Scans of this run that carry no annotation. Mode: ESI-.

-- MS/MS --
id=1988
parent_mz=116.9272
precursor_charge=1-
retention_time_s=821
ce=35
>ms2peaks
116.9271|100.0
99.9244|19.3
73.0281|5.0
60.9917|1.3
76.9686|0.7

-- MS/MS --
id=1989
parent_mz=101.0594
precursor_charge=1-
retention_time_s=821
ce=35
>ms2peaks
101.0594|100.0
56.9943|4.9
60.9917|2.5
84.8731|1.1

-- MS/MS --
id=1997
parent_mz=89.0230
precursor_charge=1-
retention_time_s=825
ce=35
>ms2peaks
89.0230|100.0
73.0104|5.1
59.0123|4.8
67.9565|3.9

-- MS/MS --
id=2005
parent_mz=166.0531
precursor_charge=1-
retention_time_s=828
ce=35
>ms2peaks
166.0530|100.0
79.9559|34.7
80.9637|3.0

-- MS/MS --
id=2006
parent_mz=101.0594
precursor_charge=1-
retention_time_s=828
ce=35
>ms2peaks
65.2143|100.0
76.4146|97.9
59.0124|94.9
66.6985|88.0
63.3441|85.5
77.6546|81.8
52.7034|81.3
55.9752|72.2

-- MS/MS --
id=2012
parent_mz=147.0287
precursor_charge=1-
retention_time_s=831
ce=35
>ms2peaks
147.0278|100.0
85.0279|86.0
87.0074|73.9
99.1021|35.9
118.9850|34.4

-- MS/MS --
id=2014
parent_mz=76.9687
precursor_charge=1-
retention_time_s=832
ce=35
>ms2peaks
76.9686|100.0
59.9659|0.6

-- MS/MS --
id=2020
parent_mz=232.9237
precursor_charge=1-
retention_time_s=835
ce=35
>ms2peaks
214.9120|100.0
232.9237|77.4

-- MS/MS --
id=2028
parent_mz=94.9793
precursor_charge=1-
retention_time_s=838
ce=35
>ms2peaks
76.9686|100.0
94.9792|49.9

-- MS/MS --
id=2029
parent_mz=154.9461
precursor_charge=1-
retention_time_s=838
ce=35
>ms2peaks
154.9461|100.0
76.9688|0.9
136.9353|0.7

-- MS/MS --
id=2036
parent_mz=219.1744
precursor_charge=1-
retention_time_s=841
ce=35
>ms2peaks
219.1745|100.0
78.9576|1.8
195.9875|0.9
91.9450|0.9
213.9269|0.8
166.0160|0.8
204.0596|0.8
63.9303|0.8
175.0630|0.7

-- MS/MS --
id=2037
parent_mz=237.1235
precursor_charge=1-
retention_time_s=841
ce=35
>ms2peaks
237.1237|100.0
193.1333|16.0
218.9105|7.5
78.9579|5.3
131.0752|2.6
133.0196|2.6
67.9474|2.4
85.0598|2.3
58.9355|1.8

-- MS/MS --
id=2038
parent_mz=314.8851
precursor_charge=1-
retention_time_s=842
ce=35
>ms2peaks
296.8745|100.0
314.8850|90.7
274.8930|10.7
296.8405|4.6
125.8801|3.7
88.0810|2.8
51.9586|2.4

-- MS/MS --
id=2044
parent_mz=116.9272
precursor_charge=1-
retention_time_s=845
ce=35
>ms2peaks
116.9271|100.0
99.9244|19.7
73.0281|5.5
60.9918|1.2
94.9791|1.0

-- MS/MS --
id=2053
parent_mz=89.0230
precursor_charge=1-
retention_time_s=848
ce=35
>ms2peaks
89.0230|100.0
71.0125|4.2
55.8459|3.4
62.5757|3.2
59.8379|3.1
54.6597|3.0

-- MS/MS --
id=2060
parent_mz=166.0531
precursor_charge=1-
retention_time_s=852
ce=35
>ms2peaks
166.0531|100.0
79.9559|34.1
80.9637|2.8

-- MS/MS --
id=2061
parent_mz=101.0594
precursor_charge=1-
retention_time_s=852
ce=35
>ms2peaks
101.0594|100.0
56.9944|5.5
60.9917|4.0

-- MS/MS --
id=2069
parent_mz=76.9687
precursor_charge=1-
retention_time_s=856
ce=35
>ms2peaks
76.9686|100.0
59.9659|0.8

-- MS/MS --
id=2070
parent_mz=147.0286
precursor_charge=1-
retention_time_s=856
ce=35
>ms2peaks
147.0278|100.0
87.0073|48.6
132.1398|39.1
85.0283|36.3
80.0186|27.0
83.0313|26.1

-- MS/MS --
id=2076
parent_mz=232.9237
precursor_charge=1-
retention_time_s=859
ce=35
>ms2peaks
214.9117|100.0
232.9235|72.2

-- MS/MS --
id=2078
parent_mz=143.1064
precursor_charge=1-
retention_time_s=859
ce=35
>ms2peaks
143.1064|100.0
99.0438|7.3
71.0124|3.8
78.9985|3.2

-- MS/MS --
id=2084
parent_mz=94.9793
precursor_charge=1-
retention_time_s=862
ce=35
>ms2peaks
76.9686|100.0
94.9792|51.3

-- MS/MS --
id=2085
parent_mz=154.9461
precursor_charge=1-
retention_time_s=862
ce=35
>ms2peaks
154.9461|100.0
76.9688|0.7

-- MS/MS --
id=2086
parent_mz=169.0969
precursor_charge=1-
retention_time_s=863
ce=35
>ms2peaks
169.0971|100.0
125.0960|8.7
71.0125|8.5
72.9363|3.1
67.9206|2.6

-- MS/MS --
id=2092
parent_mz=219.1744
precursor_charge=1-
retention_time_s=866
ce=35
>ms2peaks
219.1745|100.0
78.9577|1.6

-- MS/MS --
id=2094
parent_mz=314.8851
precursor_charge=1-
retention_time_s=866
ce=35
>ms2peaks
296.8743|100.0
314.8853|96.0
274.8931|12.1
296.9065|7.2
99.1335|3.3
126.0786|3.0

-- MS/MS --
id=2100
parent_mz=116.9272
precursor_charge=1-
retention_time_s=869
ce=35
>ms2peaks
116.9271|100.0
99.9244|21.6
73.0281|7.9
60.9917|2.8
99.0075|1.0
76.9685|0.9
54.0023|0.6

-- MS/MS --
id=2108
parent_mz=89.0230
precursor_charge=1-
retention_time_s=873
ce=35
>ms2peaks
89.0230|100.0
89.0413|19.9

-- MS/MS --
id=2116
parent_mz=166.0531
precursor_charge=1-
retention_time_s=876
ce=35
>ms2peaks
166.0531|100.0
79.9559|35.0
80.9638|3.0

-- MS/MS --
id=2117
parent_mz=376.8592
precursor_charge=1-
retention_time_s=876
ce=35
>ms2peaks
376.8600|100.0
166.0530|51.8
328.7789|24.0
51.0069|17.0

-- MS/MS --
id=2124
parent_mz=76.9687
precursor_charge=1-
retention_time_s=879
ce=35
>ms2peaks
76.9686|100.0
59.9659|0.8

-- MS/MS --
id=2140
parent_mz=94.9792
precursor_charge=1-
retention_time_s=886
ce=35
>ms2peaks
76.9686|100.0
94.9792|53.7

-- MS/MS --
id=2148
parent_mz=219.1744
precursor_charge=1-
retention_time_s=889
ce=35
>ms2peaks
219.1745|100.0
91.1825|1.9
76.0458|0.9

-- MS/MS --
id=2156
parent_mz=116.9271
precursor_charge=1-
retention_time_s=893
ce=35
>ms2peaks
116.9271|100.0
99.9244|21.2
73.0281|9.3
60.9917|2.2
72.9684|1.7
59.9953|0.9

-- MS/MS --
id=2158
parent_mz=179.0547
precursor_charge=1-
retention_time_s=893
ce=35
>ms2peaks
179.0546|100.0
134.9715|73.2
161.0442|58.4
122.9659|57.1
87.0072|52.2
140.9766|41.1
148.8115|37.5
71.0124|32.3
90.9223|30.1
62.9675|28.6

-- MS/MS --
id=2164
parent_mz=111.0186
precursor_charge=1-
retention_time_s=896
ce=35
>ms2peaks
111.0186|100.0
77.0769|18.8
52.9946|17.9
52.0237|17.2

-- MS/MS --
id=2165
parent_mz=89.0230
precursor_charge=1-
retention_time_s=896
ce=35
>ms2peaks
89.0230|100.0
73.0101|5.9
60.1328|3.7
57.4429|3.4

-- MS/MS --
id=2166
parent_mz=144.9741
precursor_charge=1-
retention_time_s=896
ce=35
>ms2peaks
56.9944|100.0
100.9842|20.8
101.0594|11.9
60.9917|11.7
80.0104|10.7
83.0488|7.7
99.0416|5.7
63.0000|2.9
58.9983|2.7

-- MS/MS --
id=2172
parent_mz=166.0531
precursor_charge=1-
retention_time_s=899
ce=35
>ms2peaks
166.0531|100.0
79.9559|36.0
80.9638|2.7

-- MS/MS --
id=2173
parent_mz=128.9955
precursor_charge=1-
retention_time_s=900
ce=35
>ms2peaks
128.9956|100.0
58.9925|66.8
68.9944|64.3
85.0282|8.7
91.9334|3.4
59.0126|3.4

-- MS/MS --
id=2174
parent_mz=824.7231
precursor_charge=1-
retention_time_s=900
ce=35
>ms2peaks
612.7945|100.0
506.8291|50.9
400.8657|19.2
447.5359|18.8
373.0580|16.5
88.8810|15.8
450.4352|14.8
331.7470|14.5
227.7424|14.5
373.7707|14.4
114.1358|12.8

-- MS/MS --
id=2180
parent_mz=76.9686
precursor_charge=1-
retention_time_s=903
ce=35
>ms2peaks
76.9686|100.0
59.9659|0.8
58.9705|0.6

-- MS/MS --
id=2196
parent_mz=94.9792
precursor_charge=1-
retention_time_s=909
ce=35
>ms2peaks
76.9686|100.0
94.9792|56.7

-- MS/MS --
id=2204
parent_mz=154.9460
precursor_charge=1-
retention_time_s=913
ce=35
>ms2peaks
154.9463|100.0
136.9476|1.0
100.0493|0.7

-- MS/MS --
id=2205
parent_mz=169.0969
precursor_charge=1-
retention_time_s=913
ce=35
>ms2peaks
169.0972|100.0
125.0957|6.6
71.0126|6.1
108.0639|3.1
127.1505|2.9

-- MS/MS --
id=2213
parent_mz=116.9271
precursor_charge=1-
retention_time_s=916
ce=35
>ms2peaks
116.9271|100.0
99.9245|21.7
73.0281|11.5
60.9916|4.5
53.9885|0.9
70.9012|0.9
72.9682|0.9
86.1179|0.9

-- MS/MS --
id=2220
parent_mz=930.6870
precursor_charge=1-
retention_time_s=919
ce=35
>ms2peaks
718.7578|100.0
612.7954|56.7
824.7211|41.3
206.9489|19.2
613.0121|13.9
401.0420|13.7
188.9380|13.1
165.1523|12.4
71.9756|11.8
277.0436|11.3
142.1211|11.0
216.0668|11.0
207.1276|10.7
259.8640|10.7

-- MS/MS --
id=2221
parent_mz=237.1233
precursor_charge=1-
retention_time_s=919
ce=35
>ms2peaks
237.1240|100.0
193.1332|13.0
123.1329|4.7
132.1448|3.8

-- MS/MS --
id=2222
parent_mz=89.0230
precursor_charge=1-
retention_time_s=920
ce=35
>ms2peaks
89.0230|100.0
73.0098|3.8
76.2165|3.7

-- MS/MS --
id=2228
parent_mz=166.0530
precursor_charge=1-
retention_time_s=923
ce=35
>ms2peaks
166.0530|100.0
79.9559|34.9
80.9637|3.0

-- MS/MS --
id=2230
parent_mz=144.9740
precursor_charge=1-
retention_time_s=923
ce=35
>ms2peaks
56.9944|100.0
100.9842|24.4
60.9918|15.1
80.0104|12.7
101.0594|7.0
99.0414|4.7
71.0488|3.4

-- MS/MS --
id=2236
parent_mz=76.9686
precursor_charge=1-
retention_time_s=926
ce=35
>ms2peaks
76.9686|100.0
59.9660|0.6

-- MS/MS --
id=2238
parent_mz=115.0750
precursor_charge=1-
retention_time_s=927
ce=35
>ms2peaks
115.0751|100.0
59.9838|38.0
71.0124|31.5
71.0489|18.6
56.9944|10.4
78.0637|5.9
111.0780|5.6

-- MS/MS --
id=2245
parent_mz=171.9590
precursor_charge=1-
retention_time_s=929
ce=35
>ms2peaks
65.9947|100.0
91.1860|19.0
111.0795|7.4
125.3455|6.7
72.2608|6.5
61.7207|6.3
57.2246|5.3

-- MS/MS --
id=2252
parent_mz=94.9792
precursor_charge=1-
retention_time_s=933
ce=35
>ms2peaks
76.9686|100.0
94.9792|60.2

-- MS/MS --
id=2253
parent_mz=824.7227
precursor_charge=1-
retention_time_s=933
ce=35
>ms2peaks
612.7952|100.0
188.9385|42.4
506.8280|30.3
400.8677|29.7
206.9489|25.9
718.7573|20.9
294.9014|11.0
59.9837|8.9
725.5715|6.8
115.9736|6.1
174.1969|6.1
303.7075|5.9
145.0580|5.8
141.8993|5.6

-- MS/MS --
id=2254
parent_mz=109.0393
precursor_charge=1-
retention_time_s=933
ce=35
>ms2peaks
59.0028|100.0
86.0618|93.2
82.3473|93.1
63.2440|92.2
84.1838|90.4
63.5123|83.5
55.1328|82.3
67.3458|80.4

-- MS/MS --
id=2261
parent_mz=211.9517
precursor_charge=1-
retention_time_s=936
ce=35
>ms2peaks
148.1116|100.0
65.9947|68.0
64.9689|49.4
171.9597|49.1
63.9611|40.5
189.9743|40.4
146.0961|34.8
136.0419|31.5
141.0008|29.8
85.9723|23.4
198.8369|21.2
68.0680|17.1

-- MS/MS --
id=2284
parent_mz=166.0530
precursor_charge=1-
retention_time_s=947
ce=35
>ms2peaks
166.0531|100.0
79.9559|34.5
80.9638|2.7

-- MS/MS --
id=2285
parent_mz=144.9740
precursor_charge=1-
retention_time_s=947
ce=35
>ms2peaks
56.9944|100.0
100.9842|24.7
60.9917|14.2
80.0104|9.6
101.0592|6.5
99.0415|3.7
83.0489|3.2
74.9679|2.2

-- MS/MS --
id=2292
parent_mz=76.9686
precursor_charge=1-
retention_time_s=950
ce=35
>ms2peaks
76.9686|100.0
59.9660|0.8

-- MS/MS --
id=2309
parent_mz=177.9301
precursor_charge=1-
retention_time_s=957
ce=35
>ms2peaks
139.9152|100.0
174.2042|97.8
167.2153|90.7
74.1046|90.1

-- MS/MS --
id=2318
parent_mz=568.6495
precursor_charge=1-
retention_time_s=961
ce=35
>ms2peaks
236.8605|100.0
374.7721|23.3
254.8716|4.7
392.7836|4.5
236.8855|2.7

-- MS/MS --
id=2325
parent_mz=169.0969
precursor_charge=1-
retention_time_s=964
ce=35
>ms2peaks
169.0971|100.0
125.0960|8.6
71.0124|5.9

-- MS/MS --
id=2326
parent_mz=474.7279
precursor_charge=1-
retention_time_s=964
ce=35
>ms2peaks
236.8605|100.0
374.7719|14.4
254.8700|8.0
280.8363|3.9
398.4513|3.3
192.9958|3.1
340.3993|3.1
314.9057|2.9

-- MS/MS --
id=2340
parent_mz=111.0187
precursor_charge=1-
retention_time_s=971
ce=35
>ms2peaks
111.0187|100.0
50.0218|13.5

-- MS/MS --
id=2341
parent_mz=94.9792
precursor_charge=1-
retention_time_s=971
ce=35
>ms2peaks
76.9686|100.0
94.9792|57.4

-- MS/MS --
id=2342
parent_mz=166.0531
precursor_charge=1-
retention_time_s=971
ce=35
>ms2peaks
166.0531|100.0
79.9559|34.8
80.9638|2.6

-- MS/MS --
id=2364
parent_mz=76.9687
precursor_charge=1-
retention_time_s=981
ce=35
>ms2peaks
76.9686|100.0
58.9704|0.5

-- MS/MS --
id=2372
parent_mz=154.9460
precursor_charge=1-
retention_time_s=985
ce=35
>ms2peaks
154.9460|100.0
82.9069|0.8
136.9361|0.7
152.1838|0.7

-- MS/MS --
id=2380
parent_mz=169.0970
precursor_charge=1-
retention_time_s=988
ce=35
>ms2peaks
169.0971|100.0
125.0956|8.8
71.0125|4.8
140.0696|3.2
123.0910|2.6
92.1254|2.4
64.9027|2.4

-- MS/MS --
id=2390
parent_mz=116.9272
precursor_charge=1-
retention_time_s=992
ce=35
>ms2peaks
116.9271|100.0
99.9244|23.2
60.9917|16.0
73.0281|12.4
72.9682|6.4
95.9842|2.6
71.0124|1.6
106.9841|1.2
59.0509|1.1

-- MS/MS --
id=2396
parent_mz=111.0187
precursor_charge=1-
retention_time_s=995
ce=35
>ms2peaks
111.0186|100.0
80.0552|19.2
59.0004|16.5

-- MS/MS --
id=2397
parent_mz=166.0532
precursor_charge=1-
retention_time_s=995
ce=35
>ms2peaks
166.0531|100.0
79.9559|36.2
80.9638|3.2

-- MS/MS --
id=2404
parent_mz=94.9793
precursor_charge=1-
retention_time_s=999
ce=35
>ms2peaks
76.9686|100.0
94.9792|60.7

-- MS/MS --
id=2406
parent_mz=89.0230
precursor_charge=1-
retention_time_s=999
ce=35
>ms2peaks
89.0230|100.0
87.0073|5.7
74.8801|4.9

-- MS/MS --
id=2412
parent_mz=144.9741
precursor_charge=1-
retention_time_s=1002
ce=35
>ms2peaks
56.9944|100.0
100.9844|30.2
60.9916|21.1
101.0592|17.6
71.0489|11.3
80.0102|9.1
83.0490|7.1
118.0403|7.0
81.0283|6.5
86.9787|5.6
67.0935|5.4

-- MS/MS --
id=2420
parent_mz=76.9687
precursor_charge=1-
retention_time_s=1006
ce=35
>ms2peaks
76.9686|100.0
59.9657|0.7
58.9705|0.6

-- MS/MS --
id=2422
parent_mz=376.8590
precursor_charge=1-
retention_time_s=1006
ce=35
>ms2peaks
376.8585|100.0
336.8672|27.3
348.0168|17.4
328.3506|16.9

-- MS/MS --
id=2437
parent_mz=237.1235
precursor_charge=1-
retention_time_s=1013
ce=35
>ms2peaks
237.1237|100.0
193.1337|16.0
54.9541|2.5
167.7985|2.4

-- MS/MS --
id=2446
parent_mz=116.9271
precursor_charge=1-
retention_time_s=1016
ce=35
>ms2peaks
116.9271|100.0
99.9243|20.2
73.0280|10.9
60.9917|8.4
72.9685|2.3
99.0071|1.5
95.9840|1.2
58.0010|1.0

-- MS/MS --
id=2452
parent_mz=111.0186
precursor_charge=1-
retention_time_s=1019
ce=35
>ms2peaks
111.0184|100.0
101.1071|19.2

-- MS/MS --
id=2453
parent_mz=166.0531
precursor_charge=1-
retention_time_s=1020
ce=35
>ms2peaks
166.0530|100.0
79.9559|36.2
80.9638|2.6

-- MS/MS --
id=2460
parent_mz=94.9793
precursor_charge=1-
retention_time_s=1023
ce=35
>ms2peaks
76.9686|100.0
94.9792|60.7

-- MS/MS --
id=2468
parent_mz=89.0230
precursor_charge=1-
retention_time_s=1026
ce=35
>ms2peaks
89.0230|100.0
73.0100|7.0
73.0428|4.3
57.9505|4.3

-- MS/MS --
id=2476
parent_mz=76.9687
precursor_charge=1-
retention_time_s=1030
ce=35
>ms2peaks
76.9686|100.0
58.9705|1.3
59.9658|0.7

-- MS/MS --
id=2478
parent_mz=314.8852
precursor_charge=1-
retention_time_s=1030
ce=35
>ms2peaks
296.8743|100.0
314.8853|95.0
274.8922|12.4
273.3099|4.7
231.9581|4.1
67.9500|4.1
131.1627|3.5

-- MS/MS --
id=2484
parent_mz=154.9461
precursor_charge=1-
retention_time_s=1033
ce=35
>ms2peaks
154.9459|100.0
76.9687|1.0

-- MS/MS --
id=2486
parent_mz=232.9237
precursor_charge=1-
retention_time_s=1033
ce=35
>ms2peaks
214.9095|100.0
232.9225|77.9
214.9283|28.6
194.9504|5.1
70.0163|3.8
152.9745|3.5
53.9450|2.5

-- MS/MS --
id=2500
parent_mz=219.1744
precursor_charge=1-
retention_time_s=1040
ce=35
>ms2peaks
219.1745|100.0
94.9922|0.9

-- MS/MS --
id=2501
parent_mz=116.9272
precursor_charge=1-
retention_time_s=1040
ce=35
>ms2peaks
116.9271|100.0
99.9244|23.4
73.0281|10.0
60.9918|7.5
72.9682|2.3
99.0079|1.4
60.9084|1.0
59.9950|1.0

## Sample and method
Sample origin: Mus musculus
MS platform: Thermo Q Exactive Orbitrap
This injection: genotype: wild type; method: HILIC, polarity switching, 13C-glucose tracing; material: placenta; chromatography: HILIC; SeQuant ZIC-HILIC (150 x 2.1mm,5um)
Study: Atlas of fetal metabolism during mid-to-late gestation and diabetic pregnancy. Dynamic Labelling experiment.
